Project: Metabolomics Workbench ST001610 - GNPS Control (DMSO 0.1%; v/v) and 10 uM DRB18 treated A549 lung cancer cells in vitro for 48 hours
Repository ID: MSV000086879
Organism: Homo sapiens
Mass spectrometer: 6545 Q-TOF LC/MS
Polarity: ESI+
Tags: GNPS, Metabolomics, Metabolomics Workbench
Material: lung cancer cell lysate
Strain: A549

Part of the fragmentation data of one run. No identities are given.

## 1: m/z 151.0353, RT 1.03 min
intense (>33%) at m/z 66.0187, 68.9817, 110.0085.
moderate (8-33%) at m/z 67.0193, 68.0171, 69.9824, 70.9789, 111.0098, 112.0056.
faint (<8%) at m/z 78.0387, 82.0148, 109.0125.

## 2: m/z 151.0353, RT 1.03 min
intense (>33%) at m/z 66.0185, 68.9817, 110.0085.
moderate (8-33%) at m/z 67.0199, 68.0150, 70.9792, 112.0070.
faint (<8%) at m/z 69.9837, 82.0150, 111.0084, 113.0111.

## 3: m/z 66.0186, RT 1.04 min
intense (>33%) at m/z 50.9874, 51.9855, 53.0168, 60.5112.
moderate (8-33%) at m/z 55.5131, 61.0101, 61.5090, 64.0023, 66.0177.
faint (<8%) at m/z 62.4822.

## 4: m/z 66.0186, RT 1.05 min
intense (>33%) at m/z 50.9877, 51.9857, 60.5109.
moderate (8-33%) at m/z 53.0166, 53.5158, 61.0102, 61.5107.
faint (<8%) at m/z 50.0001, 54.0157, 60.7986.

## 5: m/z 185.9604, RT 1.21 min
intense (>33%) at m/z 185.9602.
faint (<8%) at m/z 114.8885, 124.9380, 167.9750.

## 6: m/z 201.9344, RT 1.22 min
intense (>33%) at m/z 201.9334.
faint (<8%) at m/z 140.9079.

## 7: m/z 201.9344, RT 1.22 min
intense (>33%) at m/z 201.9333.
faint (<8%) at m/z 140.9112.

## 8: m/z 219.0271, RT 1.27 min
intense (>33%) at m/z 219.0269.
faint (<8%) at m/z 162.9601.

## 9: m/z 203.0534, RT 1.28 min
intense (>33%) at m/z 203.0528.
faint (<8%) at m/z 86.0967, 146.9827.

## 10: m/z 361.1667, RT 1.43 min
intense (>33%) at m/z 186.1063, 230.0961.
moderate (8-33%) at m/z 60.0801, 127.0323, 231.0974.
faint (<8%) at m/z 129.0268, 132.0761, 187.1132, 188.1044, 232.0917.

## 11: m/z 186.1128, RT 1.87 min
intense (>33%) at m/z 84.0807, 126.0912, 186.1138.
moderate (8-33%) at m/z 168.1021.
faint (<8%) at m/z 56.0495, 67.0547, 74.0590, 85.0646, 86.0595, 86.9891, 87.0539, 88.0394, 95.0481, 97.0269, 97.0853, 99.0435, 113.0630, 113.0786, 114.9854, 126.0554, 127.0939, 127.1036, 143.1149, 147.1087, 150.0918.

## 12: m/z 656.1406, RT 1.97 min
intense (>33%) at m/z 137.0460, 179.0474, 308.0923.
moderate (8-33%) at m/z 138.0474, 162.0217, 309.0951.
faint (<8%) at m/z 76.0217, 97.0277, 130.0485, 136.0603, 180.0505, 181.0491, 233.0665, 234.0666, 290.0865, 291.0814, 310.0912, 348.0690, 349.0568, 350.0562.

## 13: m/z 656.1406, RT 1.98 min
intense (>33%) at m/z 137.0459, 308.0914.
moderate (8-33%) at m/z 179.0488, 309.0922.
faint (<8%) at m/z 76.0198, 97.0285, 136.0629, 138.0474, 162.0227, 180.0500, 233.0631, 310.0943, 349.0551.

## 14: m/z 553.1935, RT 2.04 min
intense (>33%) at m/z 179.0491, 308.0901.
moderate (8-33%) at m/z 76.0222, 130.0486, 162.0213, 233.0611, 298.0528, 309.0950.
faint (<8%) at m/z 84.0445, 116.0143, 177.0325, 180.0509, 181.0540, 187.0531, 199.0668, 215.0477, 231.0431, 234.0592, 235.0553, 245.0585, 265.0308, 281.0477, 283.0323, 288.0596, 291.0580, 310.0870, 427.0997, 446.8032.

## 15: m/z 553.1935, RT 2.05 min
intense (>33%) at m/z 162.0217, 179.0493, 233.0606, 308.0914.
moderate (8-33%) at m/z 76.0213, 231.0419, 298.0539, 309.0904.
faint (<8%) at m/z 76.0375, 77.0226, 84.0421, 130.0486, 142.0318, 144.0103, 164.0178, 177.0350, 180.0515, 181.0477, 199.0678, 234.0639, 235.0557, 245.0623, 265.0369, 290.0764, 291.0648, 310.0901, 311.0957, 352.0591.

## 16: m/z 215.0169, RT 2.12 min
intense (>33%) at m/z 86.0967, 112.0782, 114.0147, 114.0890, 117.0369, 142.0815, 156.0602, 187.1476, 215.0171.
moderate (8-33%) at m/z 118.0807, 141.1013.

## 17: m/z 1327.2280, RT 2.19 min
intense (>33%) at m/z 524.0583, 542.0687, 664.1160.
moderate (8-33%) at m/z 136.0612, 232.0840, 428.0367, 525.0631, 543.0695, 665.1204.
faint (<8%) at m/z 97.0298, 233.0830, 250.0903, 348.0691, 429.0399, 444.0800, 526.0684, 544.0817, 666.1249, 872.1187.

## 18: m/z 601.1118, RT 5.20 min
intense (>33%) at m/z 177.0322, 454.0573, 472.0650, 473.0688, 526.0817, 601.1126.
moderate (8-33%) at m/z 74.0052, 130.0535, 131.0372, 155.0459, 178.0368, 231.0364, 250.0023, 276.0136, 294.0271, 296.0420, 298.0583, 306.0775, 351.0324, 369.0498, 371.0403, 410.0687, 424.0378, 436.0469, 474.0696, 480.0692, 527.0779, 583.0886.

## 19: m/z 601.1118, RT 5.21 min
intense (>33%) at m/z 177.0339, 472.0701, 526.0797.
moderate (8-33%) at m/z 74.0044, 152.0141, 178.0362, 204.0256, 211.0163, 243.0398, 265.0324, 294.0276, 324.0368, 369.0426, 436.0479, 438.0508, 454.0632, 473.0683, 474.0680, 527.0829, 601.1092.
faint (<8%) at m/z 184.0702, 259.9592, 278.0323, 296.0481, 333.0229, 370.0690, 424.0450, 455.0504.

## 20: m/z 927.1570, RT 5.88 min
intense (>33%) at m/z 252.0738, 464.0827.
moderate (8-33%) at m/z 465.0852.
faint (<8%) at m/z 206.0660, 253.0751, 466.0915.

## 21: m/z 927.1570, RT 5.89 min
intense (>33%) at m/z 252.0735, 464.0829.
moderate (8-33%) at m/z 465.0836.
faint (<8%) at m/z 253.0738, 466.0824.

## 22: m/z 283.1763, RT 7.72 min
intense (>33%) at m/z 89.0591.
moderate (8-33%) at m/z 70.0637, 127.0863, 133.0858.
faint (<8%) at m/z 57.0715, 84.0449, 86.0965, 88.0393, 90.0631, 109.1069, 155.0805, 164.0178, 168.1165, 175.1228, 197.0512, 200.1369, 202.0988, 226.1609, 229.1511, 269.1502, 273.1792.

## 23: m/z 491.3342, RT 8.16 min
intense (>33%) at m/z 246.1708.
moderate (8-33%) at m/z 85.0276, 247.1740.
faint (<8%) at m/z 60.0802, 187.0953, 188.1004, 248.1787.

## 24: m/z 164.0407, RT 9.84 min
intense (>33%) at m/z 164.0401.
moderate (8-33%) at m/z 106.0639.
faint (<8%) at m/z 65.0381, 84.9684, 107.0794, 120.0757, 131.0608, 135.0460.

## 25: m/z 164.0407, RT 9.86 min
intense (>33%) at m/z 106.0646, 164.0406.
moderate (8-33%) at m/z 120.0792.
faint (<8%) at m/z 107.0869, 121.0641, 131.0581, 132.0727.

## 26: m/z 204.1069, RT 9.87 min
intense (>33%) at m/z 204.1071.
faint (<8%) at m/z 100.1130, 158.0980, 163.0313, 164.0397, 165.0446, 187.0808, 189.0758.

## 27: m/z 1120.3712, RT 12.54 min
intense (>33%) at m/z 1120.3623.
faint (<8%) at m/z 1113.8453, 1115.0175, 1115.9700, 1117.2788, 1117.3794, 1117.5746, 1117.7487, 1118.8630.

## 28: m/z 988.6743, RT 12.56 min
intense (>33%) at m/z 983.3655.

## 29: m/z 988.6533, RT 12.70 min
intense (>33%) at m/z 988.6533.
faint (<8%) at m/z 984.6398, 985.2614, 986.0610, 986.1343, 986.5026, 986.8418, 986.8767.

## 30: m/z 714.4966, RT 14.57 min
intense (>33%) at m/z 282.2802.
moderate (8-33%) at m/z 283.2817, 300.2911.
faint (<8%) at m/z 252.2711, 575.5052, 576.5077, 577.5151.

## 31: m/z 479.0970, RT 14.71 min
intense (>33%) at m/z 479.0968.
moderate (8-33%) at m/z 104.1047, 402.0565.
faint (<8%) at m/z 59.0473, 85.0286, 86.0999, 109.0998, 111.0798, 173.1373, 184.0325, 184.0796, 191.1513, 198.0539, 214.9917, 217.0110, 240.0957, 259.0569, 261.0755, 293.0476, 294.0479, 295.0445, 339.2915, 340.2843, 367.6938, 393.2239, 393.2624, 403.0575, 404.0533.

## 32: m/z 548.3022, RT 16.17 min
intense (>33%) at m/z 119.0856.
moderate (8-33%) at m/z 120.0895, 133.0646, 263.1277.
faint (<8%) at m/z 135.0780, 243.1053.

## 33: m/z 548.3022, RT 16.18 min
intense (>33%) at m/z 119.0856.
moderate (8-33%) at m/z 120.0882, 133.0643, 263.1275.
faint (<8%) at m/z 111.0460, 135.0822, 184.0749, 307.1126.

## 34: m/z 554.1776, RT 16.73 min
intense (>33%) at m/z 73.0460, 223.0625, 355.0695, 356.0726.
moderate (8-33%) at m/z 207.0322, 224.0620, 267.0000, 281.0518, 357.0670, 358.0728, 371.0992.
faint (<8%) at m/z 93.0693, 147.0618, 149.0433, 159.0816, 225.0619, 267.9981, 269.0027, 282.0519, 283.0462, 297.0829, 298.0825, 299.0867, 341.0120, 372.1036, 373.0971, 430.0795, 445.1263.

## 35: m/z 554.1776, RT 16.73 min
intense (>33%) at m/z 223.0625, 281.0504, 355.0705, 356.0710.
moderate (8-33%) at m/z 73.0466, 207.0342, 224.0618, 266.9981, 282.0516, 357.0661, 371.1026.
faint (<8%) at m/z 74.0477, 104.1047, 133.0852, 147.0631, 225.0615, 267.9966, 268.9918, 283.0489, 297.0830, 341.0197, 342.0256, 372.1010, 373.0983.

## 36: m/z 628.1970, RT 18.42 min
intense (>33%) at m/z 73.0467, 223.0640, 341.0167, 355.0701, 356.0690.
moderate (8-33%) at m/z 224.0638, 266.9983, 281.0524, 282.0556, 297.0829, 342.0177, 357.0676, 358.0681, 371.1009, 372.1020, 429.0904.
faint (<8%) at m/z 58.0710, 147.0629, 190.9999, 207.0306, 221.0873, 225.0596, 226.0567, 268.9983, 283.0471, 343.0175, 373.1052, 431.0808.

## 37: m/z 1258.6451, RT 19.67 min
intense (>33%) at m/z 621.3136.
moderate (8-33%) at m/z 565.2469, 622.3146.
faint (<8%) at m/z 271.2049, 335.1773, 509.1827, 566.2551, 623.3187.

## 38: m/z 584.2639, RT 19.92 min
intense (>33%) at m/z 584.2645.
moderate (8-33%) at m/z 299.1388.
faint (<8%) at m/z 286.1280, 300.1436, 371.1746.

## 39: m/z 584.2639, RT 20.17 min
intense (>33%) at m/z 584.2640.
moderate (8-33%) at m/z 299.1380.
faint (<8%) at m/z 210.0767, 286.1276, 287.1401, 300.1459, 311.2610, 545.1728, 567.2489.

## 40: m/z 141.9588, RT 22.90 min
intense (>33%) at m/z 97.9683, 141.9577.
moderate (8-33%) at m/z 99.9691.
faint (<8%) at m/z 56.9403, 72.0831, 75.0196, 84.9460, 88.9318, 96.9721, 98.9707, 100.9702, 115.9303.

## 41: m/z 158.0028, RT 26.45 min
intense (>33%) at m/z 158.0032.
moderate (8-33%) at m/z 116.9737.
faint (<8%) at m/z 60.9857, 72.9807, 96.9587, 100.9585, 106.9913, 112.9595, 117.9818, 142.9930.
